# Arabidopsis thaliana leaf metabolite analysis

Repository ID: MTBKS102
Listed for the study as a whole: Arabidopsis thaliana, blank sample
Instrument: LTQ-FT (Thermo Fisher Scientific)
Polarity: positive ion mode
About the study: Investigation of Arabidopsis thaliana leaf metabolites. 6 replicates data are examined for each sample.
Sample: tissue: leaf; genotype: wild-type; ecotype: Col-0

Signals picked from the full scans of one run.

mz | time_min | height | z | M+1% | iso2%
271.188 | 34.47 | 1.7e4 | - | - | -
378.039 | 34.50 | 1.3e4 | - | - | -
1036.452 | 34.56 | 2.4e4 | - | - | -
1120.730 | 34.56 | 2.1e4 | - | - | -
235.178 | 34.56 | 1.6e4 | - | - | -
913.240 | 34.57 | 2.3e4 | - | - | -
249.206 | 34.59 | 1.8e4 | - | - | -
310.000 | 34.60 | 1.6e4 | - | - | -
236.184 | 34.62 | 3.6e4 | - | - | -
1139.655 | 34.68 | 3.3e4 | - | - | -
1124.630 | 34.69 | 3.0e4 | - | - | -
910.385 | 34.71 | 3.7e4 | - | - | -
376.042 | 34.86 | 2.0e4 | - | - | -
311.995 | 34.86 | 1.6e4 | - | - | -
612.192 | 34.87 | 3.0e4 | - | - | -
743.222 | 34.89 | 3.6e4 | - | - | -
236.184 | 34.89 | 3.5e4 | - | - | -
693.166 | 34.90 | 3.3e4 | - | - | -
1120.729 | 34.93 | 1.9e4 | - | - | -
271.188 | 34.93 | 1.7e4 | - | - | -
609.262 | 34.95 | 1.0e4 | - | - | -
236.185 | 34.96 | 2.5e4 | - | - | -
249.206 | 34.99 | 2.2e4 | - | - | -
376.031 | 35.02 | 7.8e3 | - | - | -
379.038 | 35.05 | 2.4e4 | - | - | -
235.177 | 35.09 | 1.9e4 | - | - | -
249.206 | 35.10 | 2.2e4 | - | - | -
457.207 | 35.11 | 4.0e4 | - | - | -
734.316 | 35.11 | 2.6e4 | 2 | 67 | -
236.184 | 35.13 | 3.1e4 | - | - | -
474.233 | 35.13 | 3.0e4 | - | - | -
503.321 | 35.16 | 2.2e4 | - | - | -
693.166 | 35.16 | 2.0e4 | - | - | -
563.140 | 35.17 | 1.7e4 | - | - | -
311.001 | 35.19 | 1.4e4 | - | - | -
1140.652 | 35.19 | 1.1e4 | - | - | -
495.207 | 35.22 | 2.6e4 | - | - | -
1051.473 | 35.24 | 1.9e4 | - | - | -
309.993 | 35.24 | 1.1e4 | - | - | -
512.234 | 35.25 | 2.1e4 | - | - | -
540.612 | 35.27 | 2.2e4 | - | - | -
1140.656 | 35.34 | 1.7e4 | - | - | -
810.888 | 35.34 | 1.2e4 | - | - | -
540.947 | 35.39 | 2.2e4 | - | - | -
378.039 | 35.39 | 2.0e4 | - | - | -
1150.556 | 35.42 | 1.7e4 | - | - | -
311.995 | 35.45 | 2.9e4 | - | - | -
377.041 | 35.51 | 2.0e4 | - | - | -
1078.465 | 35.52 | 3.3e4 | - | - | -
495.207 | 35.55 | 1.3e4 | - | - | -
741.324 | 35.58 | 2.7e4 | - | - | -
202.126 | 35.60 | 3.1e4 | - | - | -
953.430 | 35.60 | 2.9e4 | - | - | -
236.184 | 35.70 | 4.1e4 | - | - | -
811.919 | 35.73 | 2.4e4 | - | - | -
377.041 | 35.75 | 2.2e4 | - | - | -
310.000 | 35.77 | 1.2e4 | - | - | -
1148.541 | 35.78 | 2.4e4 | - | - | -
607.265 | 35.78 | 1.3e4 | - | - | -
1140.659 | 35.80 | 1.6e4 | - | - | -
540.946 | 35.81 | 1.9e4 | - | - | -
311.995 | 35.83 | 2.3e4 | - | - | -
646.300 | 35.86 | 2.4e4 | - | - | -
1120.729 | 35.89 | 1.3e4 | - | - | -
1178.590 | 35.90 | 1.3e4 | - | - | -
1164.574 | 35.92 | 2.5e4 | - | - | -
810.934 | 35.93 | 1.9e4 | - | - | -
611.287 | 35.96 | 1.3e4 | - | - | -
1125.629 | 35.96 | 1.1e4 | - | - | -
333.145 | 35.98 | 2.2e4 | - | - | -
540.612 | 35.99 | 2.0e4 | - | - | -
506.166 | 36.01 | 2.3e4 | - | - | -
378.039 | 36.01 | 2.1e4 | - | - | -
459.128 | 36.02 | 2.7e4 | - | - | -
1120.727 | 36.05 | 1.9e4 | - | - | -
1148.541 | 36.07 | 2.1e4 | - | - | -
1140.661 | 36.11 | 1.7e4 | - | - | -
271.188 | 36.13 | 1.5e4 | - | - | -
236.184 | 36.14 | 3.4e4 | - | - | -
1125.632 | 36.17 | 2.4e4 | - | - | -
379.039 | 36.19 | 1.6e4 | - | - | -
249.206 | 36.36 | 2.1e4 | - | - | -
1139.652 | 36.37 | 3.5e4 | - | - | -
271.188 | 36.37 | 2.1e4 | - | - | -
376.031 | 36.37 | 1.1e4 | - | - | -
953.424 | 36.43 | 2.2e4 | - | - | -
1192.605 | 36.45 | 2.5e4 | - | - | -
540.947 | 36.46 | 2.2e4 | - | - | -
309.004 | 36.49 | 1.3e4 | - | - | -
536.306 | 36.51 | 3.1e4 | - | - | -
1176.571 | 36.52 | 1.8e4 | - | - | -
271.188 | 36.52 | 1.4e4 | - | - | -
379.038 | 36.54 | 2.4e4 | - | - | -
811.919 | 36.54 | 2.0e4 | - | - | -
249.206 | 36.61 | 2.2e4 | - | - | -
1162.558 | 36.64 | 3.3e4 | 1 | 70 | -
810.387 | 36.64 | 8.9e3 | - | - | -
309.004 | 36.70 | 1.3e4 | - | - | -
339.216 | 36.75 | 3.5e4 | - | - | -
309.004 | 36.82 | 1.4e4 | - | - | -
